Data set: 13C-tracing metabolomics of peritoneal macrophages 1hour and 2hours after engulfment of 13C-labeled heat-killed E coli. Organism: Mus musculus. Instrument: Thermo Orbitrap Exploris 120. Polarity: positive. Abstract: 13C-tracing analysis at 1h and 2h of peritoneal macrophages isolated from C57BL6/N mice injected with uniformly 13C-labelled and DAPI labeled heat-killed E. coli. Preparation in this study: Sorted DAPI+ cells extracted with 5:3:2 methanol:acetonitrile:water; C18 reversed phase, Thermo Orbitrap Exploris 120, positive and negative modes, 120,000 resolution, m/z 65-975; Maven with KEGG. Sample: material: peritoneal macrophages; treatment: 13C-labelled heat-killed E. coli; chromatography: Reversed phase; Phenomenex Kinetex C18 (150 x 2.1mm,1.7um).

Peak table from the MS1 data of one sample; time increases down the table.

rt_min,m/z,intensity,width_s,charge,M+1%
2.36,537.536,9.0e4,11,-,-
2.37,484.385,5.5e5,2,1,27
2.37,566.401,9.8e4,2,-,-
2.37,706.497,8.0e4,7,-,-
2.37,440.358,7.2e5,2,1,24
2.37,279.159,5.0e5,2,1,16
2.37,445.314,3.2e5,2,1,21
2.37,344.222,2.9e5,2,1,18
2.37,149.023,1.9e5,2,-,-
2.37,110.522,1.9e5,4,-,-
2.37,544.387,1.2e5,2,-,-
2.37,661.411,7.5e4,1,-,-
2.37,683.424,6.8e4,1,-,-
2.38,396.332,6.7e5,2,1,25
2.38,401.287,5.2e5,2,1,21
2.38,379.305,7.8e4,1,-,-
2.38,524.361,6.8e4,2,-,-
2.38,205.086,6.3e4,1,-,-
2.38,357.261,6.9e5,2,1,20
2.38,335.279,2.8e5,2,1,22
2.38,502.348,1.4e5,2,2,56
2.38,522.374,1.3e5,2,2,63
2.38,380.337,8.8e4,2,-,-
2.38,313.235,8.5e5,2,1,18
2.38,352.306,7.1e5,2,1,19
2.38,308.280,5.3e5,2,1,18
2.38,291.253,4.9e5,2,1,16
2.38,500.361,1.4e5,2,2,58
2.38,336.311,1.3e5,1,-,-
2.38,339.208,1.1e5,2,-,-
2.38,639.398,9.6e4,2,2,81
2.38,502.839,6.7e4,1,-,-
2.38,619.863,6.5e4,2,-,-
2.39,480.335,1.5e5,2,2,60
2.39,480.309,1.3e5,4,1,35
2.39,482.813,8.6e4,2,2,49
2.39,617.385,8.6e4,2,2,91
2.39,269.208,6.8e4,2,-,-
2.39,504.826,5.9e4,2,-,-
2.39,505.390,5.3e5,3,2,61
2.39,507.867,3.2e5,4,2,54
2.39,360.363,1.8e5,4,1,29
2.39,478.348,1.7e5,2,2,44
2.39,595.372,9.5e4,2,2,78
2.39,222.171,9.4e4,11,-,-
2.39,480.826,6.9e4,1,-,-
2.39,458.322,6.6e4,2,-,-
2.40,101.035,3.8e5,4,-,-
2.40,460.800,1.3e5,2,2,45
2.40,458.813,1.3e5,2,2,35
2.40,573.359,9.6e4,2,2,72
2.40,575.836,7.8e4,2,-,-
2.40,110.071,8.3e5,2,-,-
2.40,101.071,7.2e5,2,-,-
2.40,115.050,2.0e5,2,-,-
2.40,456.335,1.5e5,2,2,41
2.40,131.082,1.2e5,5,-,-
2.40,128.082,6.0e4,5,-,-
2.41,97.076,9.2e5,2,-,-
2.41,126.103,9.1e5,2,-,-
2.41,153.114,6.7e5,2,-,-
2.41,167.129,4.3e5,2,-,-
2.41,151.098,4.1e5,2,-,-
2.41,155.129,4.1e5,2,-,-
2.41,165.113,3.6e5,2,-,-
2.41,136.087,3.0e5,2,-,-
2.41,152.118,2.4e5,2,-,-
2.41,161.082,2.2e5,2,-,-
2.41,181.145,2.1e5,2,-,-
2.41,179.129,2.1e5,2,-,-
2.41,194.140,2.1e5,2,-,-
2.41,150.103,1.9e5,1,-,-
2.41,125.107,1.5e5,2,-,-
2.41,196.156,1.3e5,8,-,-
2.41,142.098,1.3e5,2,-,-
2.41,434.322,9.6e4,2,2,62
2.41,152.082,8.5e4,1,-,-
2.41,96.056,7.7e4,2,-,-
2.41,127.087,7.2e4,9,-,-
2.41,165.077,6.9e4,6,-,-
2.41,247.167,5.6e4,5,-,-
2.41,750.544,1.0e6,21,-,-
2.41,772.526,2.7e5,22,-,-
2.41,559.518,1.2e5,11,1,42
2.41,283.263,1.1e5,3,-,-
2.41,810.558,9.6e4,2,1,48
2.42,483.377,2.8e5,3,2,49
2.42,436.799,8.1e4,2,2,55
2.42,485.854,2.9e5,3,2,43
2.42,766.533,2.0e5,2,1,52
2.42,214.180,6.4e4,1,-,-
2.42,741.054,6.2e4,33,-,-
2.43,163.098,4.3e5,2,-,-
2.43,123.079,3.9e5,4,-,-
2.43,722.506,2.6e5,2,1,44
2.43,121.064,6.9e4,3,-,-
2.43,87.092,9.6e5,2,-,-
2.43,128.118,8.9e5,1,1,9
2.43,112.087,7.3e5,4,-,-
2.43,111.092,7.3e5,4,-,-
2.43,122.071,3.5e5,4,-,-
2.43,138.103,3.0e5,2,-,-
2.43,169.145,2.5e5,2,-,-
2.43,154.134,1.9e5,4,-,-
2.43,125.071,1.0e5,2,-,-
2.43,683.435,8.3e4,2,-,-
2.43,119.082,7.0e4,3,-,-
2.43,200.093,6.8e4,1,-,-
2.43,299.258,5.8e4,3,-,-
2.44,678.479,3.8e5,2,1,34
2.44,384.253,3.3e5,2,1,30
2.44,113.108,3.1e5,4,-,-
2.44,140.118,2.5e5,4,-,-
2.44,727.461,6.2e4,2,-,-
2.44,488.332,5.6e4,2,-,-
2.44,634.453,4.8e5,2,1,39
2.44,110.522,1.2e5,2,-,-
2.44,674.505,1.1e5,1,-,-
2.45,460.280,3.2e5,4,1,27
2.45,630.479,1.3e5,2,1,29
2.45,302.215,1.1e5,3,-,-
2.45,639.408,9.2e4,2,-,-
2.45,546.356,7.3e4,6,-,-
2.45,353.299,6.8e4,5,-,-
2.45,404.236,6.2e4,2,-,-
2.45,590.427,4.7e5,2,1,32
2.45,284.331,3.8e5,10,-,-
2.45,595.382,1.1e5,2,1,35
2.45,617.435,6.9e4,2,-,-
2.46,586.453,1.4e5,2,-,-
2.46,482.262,7.1e4,5,-,-
2.46,546.400,4.3e5,2,1,34
2.46,551.356,1.4e5,2,1,29
2.46,904.694,6.8e4,3,-,-
2.47,502.374,3.6e5,2,1,28
2.47,507.329,2.3e5,2,1,24
2.47,542.427,1.8e5,2,1,34
2.47,285.334,9.7e4,9,-,-
2.47,595.422,7.0e4,2,2,87
2.47,600.469,6.6e4,4,-,-
2.47,794.508,6.2e4,10,-,-
2.47,496.340,5.8e5,5,1,27
2.47,458.348,3.2e5,2,1,31
2.47,463.303,2.3e5,2,-,-
2.47,518.322,2.1e5,5,-,-
2.47,773.529,1.3e5,21,-,-
2.47,426.218,7.2e4,3,-,-
2.47,795.069,6.4e4,28,-,-
2.47,734.510,6.2e4,4,-,-
2.47,797.085,5.5e4,12,-,-
2.47,172.133,5.4e4,1,-,-
2.47,507.272,3.0e5,1,1,34
2.47,114.103,2.5e5,4,-,-
2.47,161.082,2.4e5,3,-,-
2.47,192.124,2.3e5,3,-,-
2.47,502.317,1.8e5,2,1,35
2.47,101.108,1.7e5,2,-,-
2.47,498.400,1.7e5,2,-,-
2.47,208.156,1.6e5,2,-,-
2.47,115.087,1.5e5,6,-,-
2.47,414.321,1.4e5,2,-,-
2.47,530.348,1.4e5,2,-,-
2.47,190.109,1.3e5,5,-,-
2.47,191.129,1.2e5,1,-,-
2.47,183.160,1.1e5,4,-,-
2.47,139.098,1.1e5,4,-,-
2.47,166.097,9.8e4,6,-,-
2.47,164.118,9.8e4,3,-,-
2.47,573.409,9.7e4,2,2,73
2.47,551.897,9.6e4,2,-,-
2.47,204.124,9.4e4,3,-,-
2.47,188.093,8.9e4,6,-,-
2.47,160.074,8.8e4,9,-,-
2.47,169.108,8.1e4,4,-,-
2.47,235.166,7.7e4,6,-,-
2.47,171.160,7.6e4,3,-,-
2.47,156.150,7.3e4,4,-,-
2.47,712.495,7.2e4,6,2,110
2.47,170.092,7.2e4,11,-,-
2.47,231.135,6.8e4,3,-,-
2.47,370.295,6.1e4,1,-,-
2.47,200.093,5.9e4,1,-,-
2.47,575.886,5.6e4,1,-,-
2.48,419.277,1.6e5,2,-,-
2.48,553.873,1.0e5,2,-,-
2.48,556.442,9.7e4,4,-,-
2.48,692.960,7.4e4,4,2,71
2.48,375.251,7.1e4,2,-,-
2.48,454.374,1.2e5,2,-,-
2.48,512.416,1.1e5,4,-,-
2.48,190.135,1.1e5,2,-,-
2.49,551.395,1.3e5,2,-,-
2.49,410.348,1.1e5,2,-,-
2.49,415.303,8.5e4,2,-,-
2.49,473.345,6.4e4,4,-,-
2.49,572.371,6.4e4,4,-,-
2.49,529.382,2.2e5,2,2,45
2.49,668.469,1.6e5,5,2,71
2.49,509.847,1.2e5,2,2,58
2.49,400.379,1.1e5,4,-,-
2.49,468.390,1.1e5,4,-,-
2.49,371.277,1.1e5,1,-,-
2.49,649.435,9.3e4,5,-,-
2.49,385.379,8.8e4,12,-,-
2.49,429.319,8.6e4,3,-,-
2.49,531.860,7.7e4,2,2,76
2.49,729.524,6.5e4,3,-,-
2.49,778.537,6.2e4,20,-,-
2.49,383.101,6.1e4,3,-,-
2.50,464.314,7.5e5,4,1,24
2.50,646.456,2.8e5,3,2,70
2.50,507.369,2.2e5,2,2,57
2.50,327.251,2.1e5,2,-,-
2.50,486.296,1.8e5,4,1,28
2.50,690.482,1.3e5,4,2,65
2.50,366.321,1.1e5,1,-,-
2.50,322.295,1.1e5,1,-,-
2.50,670.947,1.0e5,4,2,69
2.50,625.446,9.0e4,5,-,-
2.50,305.269,8.7e4,2,-,-
2.50,337.144,8.4e4,2,-,-
2.50,860.667,7.0e4,3,-,-
2.50,800.557,5.8e4,18,-,-
2.50,624.443,3.6e5,5,2,59
2.50,463.131,1.5e5,1,-,-
2.50,487.834,1.2e5,2,-,-
2.50,485.113,1.0e5,2,-,-
2.50,480.157,8.7e4,1,-,-
2.50,445.120,6.7e4,1,-,-
2.50,784.075,6.1e4,10,-,-
2.51,603.433,1.2e5,4,-,-
2.51,648.933,1.1e5,6,1,40
2.51,385.292,7.3e4,4,-,-
2.51,485.356,2.4e5,2,-,-
2.51,626.920,1.8e5,5,2,65
2.52,602.430,4.1e5,5,2,77
2.52,582.894,2.7e5,6,2,68
2.52,604.907,2.2e5,5,2,76
2.52,463.343,1.9e5,2,2,47
2.52,465.820,1.2e5,2,2,85
2.52,283.224,9.2e4,2,-,-
2.52,580.416,5.2e5,6,2,69
2.52,441.330,1.3e5,2,2,48
2.52,563.359,8.1e4,5,-,-
2.52,607.385,6.7e4,2,-,-
2.53,443.807,1.3e5,2,2,54
2.53,816.642,6.4e4,3,1,52
2.53,585.372,5.5e4,5,2,81
2.53,421.794,5.5e4,2,-,-
2.53,560.881,3.1e5,6,2,81
2.53,179.093,1.9e5,4,-,-
2.53,378.321,1.8e5,2,-,-
2.53,175.098,1.5e5,2,-,-
2.53,200.093,7.8e4,3,-,-
2.53,210.171,6.3e4,3,-,-
2.54,99.056,1.1e6,1,-,-
2.54,126.103,8.2e5,1,-,-
2.54,128.118,8.0e5,1,-,-
2.54,110.071,7.8e5,1,-,-
2.54,558.403,6.7e5,6,2,61
2.54,97.076,6.6e5,1,-,-
2.54,101.071,6.3e5,1,-,-
2.54,112.087,5.4e5,4,-,-
2.54,101.035,4.7e5,1,-,-
2.54,99.092,2.7e5,1,-,-
2.54,149.082,2.1e5,2,-,-
2.54,536.390,8.1e5,6,2,51
2.54,538.868,4.0e5,6,2,53
2.54,754.537,2.5e5,33,1,52
2.54,294.939,1.1e5,22,-,-
2.54,301.075,5.5e4,14,-,-
2.55,519.834,7.2e4,2,-,-
2.55,514.377,9.4e5,6,2,50
2.55,516.855,4.5e5,5,2,61
2.55,796.077,1.1e5,19,1,43
2.55,110.522,1.1e5,5,-,-
2.56,494.841,4.9e5,3,2,54
2.56,576.466,1.2e5,6,1,38
2.56,541.345,9.2e4,7,-,-
2.56,492.364,8.0e5,4,2,55
2.56,522.356,2.7e5,4,1,30
2.56,772.078,1.5e5,21,-,-
2.56,688.521,1.3e5,2,1,48
2.56,471.354,1.2e5,4,-,-
2.56,544.338,9.0e4,4,-,-
2.56,519.333,8.9e4,3,-,-
2.56,539.871,8.3e4,6,-,-
2.56,553.390,9.8e5,5,1,35
2.56,87.092,8.8e5,2,-,-
2.56,470.351,7.3e5,4,2,45
2.56,531.408,5.3e5,5,1,34
2.56,770.061,2.1e5,27,-,-
2.56,515.380,1.8e5,4,-,-
2.56,797.626,1.1e5,63,-,-
2.56,785.086,7.7e4,4,-,-
2.56,497.319,7.6e4,6,-,-
2.56,128.082,5.4e4,5,-,-
2.57,475.306,1.0e5,4,2,42
2.57,451.818,6.5e4,5,-,-
2.57,472.828,4.2e5,7,2,52
2.57,448.337,3.5e5,5,1,14
2.57,450.815,3.5e5,4,2,48
2.57,644.495,1.8e5,2,1,37
2.58,202.135,3.7e5,1,-,-
2.58,772.613,1.3e5,5,-,-
2.58,429.261,1.2e5,2,-,-
2.58,89.008,6.0e4,5,-,-
2.58,429.304,5.9e4,6,-,-
2.58,922.668,5.5e4,5,-,-
2.59,600.469,2.3e5,2,1,34
2.59,112.520,1.4e5,8,-,-
2.59,834.618,1.2e5,3,-,-
2.59,878.642,8.7e4,7,-,-
2.59,473.832,8.3e4,6,-,-
2.59,784.075,6.4e4,29,-,-
2.59,448.839,1.4e5,7,-,-
2.59,216.923,1.3e5,25,-,-
2.59,428.802,1.0e5,8,-,-
2.59,754.062,8.6e4,22,-,-
2.59,453.293,8.0e4,8,2,56
2.59,415.043,7.1e4,1,-,-
2.59,431.280,6.4e4,2,-,-
2.60,790.591,1.5e5,5,1,40
2.60,353.121,9.5e4,2,-,-
2.60,561.398,8.3e4,2,-,-
2.60,172.115,6.9e4,2,-,-
2.60,556.442,3.1e5,2,1,32
2.60,161.082,1.7e5,5,-,-
2.60,488.364,7.8e4,7,-,-
2.60,407.278,6.2e4,3,-,-
2.60,456.405,6.1e4,3,-,-
2.60,751.519,5.8e4,8,-,-
2.61,336.326,7.4e4,2,-,-
2.61,548.301,8.2e5,2,1,35
2.61,531.274,5.8e5,2,1,36
2.61,553.256,5.7e5,2,1,35
2.61,576.332,4.8e5,2,1,48
2.61,512.416,3.6e5,2,1,28
2.61,517.371,9.7e4,2,-,-
2.61,309.326,6.5e4,8,-,-
2.61,569.230,6.1e4,2,-,-
2.61,468.390,3.6e5,2,1,29
2.61,443.334,3.3e5,9,-,-
2.61,746.563,2.7e5,8,1,33
2.61,599.312,1.1e5,2,-,-
2.61,574.317,1.1e5,2,-,-
2.61,728.590,8.4e4,3,-,-
2.61,707.492,7.1e4,9,-,-
2.61,427.246,6.4e4,1,-,-
2.61,771.067,6.2e4,5,-,-
2.62,473.345,2.1e5,2,1,29
2.62,316.230,1.2e5,2,-,-
2.62,424.363,3.8e5,2,1,24
2.62,438.379,3.5e5,9,-,-
2.62,702.536,2.5e5,9,1,42
2.63,482.405,4.2e5,10,1,29
2.63,429.319,3.1e5,2,1,25
2.63,487.361,2.0e5,8,-,-
2.63,444.338,8.7e4,8,-,-
2.63,377.326,7.8e4,8,-,-
2.63,482.324,6.5e4,4,-,-
2.63,663.467,6.4e4,4,-,-
2.63,380.337,3.5e5,2,1,19
2.63,385.292,3.3e5,2,1,23
2.63,658.511,3.0e5,9,1,38
2.63,363.311,9.4e4,2,-,-
2.64,87.092,8.3e5,2,-,-
2.64,101.071,6.6e5,2,-,-
2.64,101.035,3.2e5,2,-,-
2.64,757.053,8.9e4,18,-,-
2.64,520.421,7.8e4,2,-,-
2.64,341.266,3.7e5,2,1,17
2.64,336.311,2.0e5,2,-,-
2.64,319.284,1.5e5,2,-,-
2.64,410.324,1.4e5,2,-,-
2.64,311.164,1.0e5,3,-,-
2.64,542.403,9.8e4,2,-,-
2.64,388.342,8.7e4,2,-,-
2.64,130.134,5.5e4,4,-,-
2.65,614.484,3.7e5,10,1,43
2.65,498.377,2.3e5,2,1,27
2.65,476.395,1.4e5,2,-,-
2.65,684.563,9.2e4,2,-,-
2.65,746.063,6.8e4,17,-,-
2.65,112.520,1.2e5,2,-,-
2.65,619.439,8.2e4,9,1,43
2.65,352.321,6.3e4,1,-,-
2.65,374.303,5.6e4,2,-,-
2.65,770.606,5.4e5,48,-,-
2.65,570.458,4.8e5,9,1,28
2.65,454.350,3.0e5,1,1,25
2.65,740.523,2.1e5,11,1,49
2.65,432.368,1.9e5,1,-,-
2.65,280.263,1.6e5,2,-,-
2.65,822.638,1.3e5,49,-,-
2.65,81.731,1.1e5,51,-,-
2.65,650.445,7.0e4,5,2,66
2.65,400.312,5.8e4,9,-,-
2.65,834.527,5.4e4,23,-,-
2.66,526.432,4.8e5,9,1,32
